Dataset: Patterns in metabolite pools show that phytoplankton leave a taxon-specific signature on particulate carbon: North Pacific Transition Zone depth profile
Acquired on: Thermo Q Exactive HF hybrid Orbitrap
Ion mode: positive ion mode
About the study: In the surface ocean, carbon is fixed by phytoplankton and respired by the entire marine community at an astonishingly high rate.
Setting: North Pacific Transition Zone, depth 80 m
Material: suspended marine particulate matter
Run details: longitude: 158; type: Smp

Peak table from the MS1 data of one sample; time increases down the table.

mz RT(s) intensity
371.101 93 4.0e4
206.129 93 3.8e4
113.084 93 3.5e4
322.242 94 6.4e4
223.064 94 5.4e4
330.264 94 4.7e4
181.170 95 1.9e5
357.280 95 1.1e5
373.275 95 8.2e4
415.285 95 8.0e4
331.190 95 6.1e4
354.232 95 5.7e4
336.222 95 5.2e4
63.058 95 4.1e4
371.259 95 3.9e4
275.143 95 3.8e4
236.910 95 3.2e4
389.269 95 9.1e4
279.159 95 4.9e4
431.280 95 3.7e4
299.161 95 3.5e4
106.066 95 3.3e4
124.041 96 8.3e4
320.227 96 7.8e4
432.238 96 7.0e4
304.232 96 6.7e4
433.296 96 6.3e4
399.290 96 5.7e4
304.176 96 3.9e4
299.200 96 3.6e4
117.070 96 3.3e4
130.061 96 3.2e4
417.301 97 1.0e5
313.143 97 5.5e4
415.211 97 5.5e4
249.149 97 4.9e4
161.096 97 4.9e4
131.162 97 4.0e4
346.222 97 3.9e4
339.253 97 3.8e4
119.086 97 3.6e4
177.055 98 6.1e4
255.159 98 5.9e4
316.321 98 5.7e4
253.180 98 5.1e4
318.170 98 3.2e4
401.306 99 1.3e5
338.237 99 9.2e4
404.207 99 5.9e4
316.212 99 5.5e4
272.186 99 4.2e4
269.211 99 4.1e4
242.284 99 3.2e4
284.295 101 4.2e4
211.108 101 3.6e4
158.097 101 3.6e4
111.075 101 3.4e4
163.075 102 1.3e5
239.128 102 9.5e4
435.311 102 7.5e4
268.154 102 7.0e4
251.128 102 6.8e4
211.300 102 3.3e4
158.154 103 9.7e4
192.138 103 8.2e4
223.096 103 6.1e4
205.122 103 6.0e4
95.050 103 3.6e4
135.080 103 3.6e4
101.060 103 3.6e4
111.081 103 3.4e4
234.134 104 2.1e5
256.175 104 1.9e5
173.081 104 1.2e5
113.060 104 8.7e4
446.168 104 6.1e4
190.050 104 5.5e4
214.180 104 5.2e4
315.043 104 4.8e4
311.222 104 4.4e4
177.077 104 3.8e4
111.044 104 3.6e4
143.067 104 3.4e4
356.227 105 8.3e4
199.181 105 4.4e4
149.060 106 1.9e5
272.169 106 1.8e5
163.133 106 9.1e4
211.097 106 7.0e4
251.185 106 6.9e4
245.159 106 5.9e4
105.034 106 5.3e4
246.170 106 3.4e4
375.290 106 2.6e5
419.316 106 9.4e4
200.165 106 6.9e4
180.159 106 4.0e4
186.149 107 4.7e4
421.200 107 4.7e4
220.133 107 3.8e4
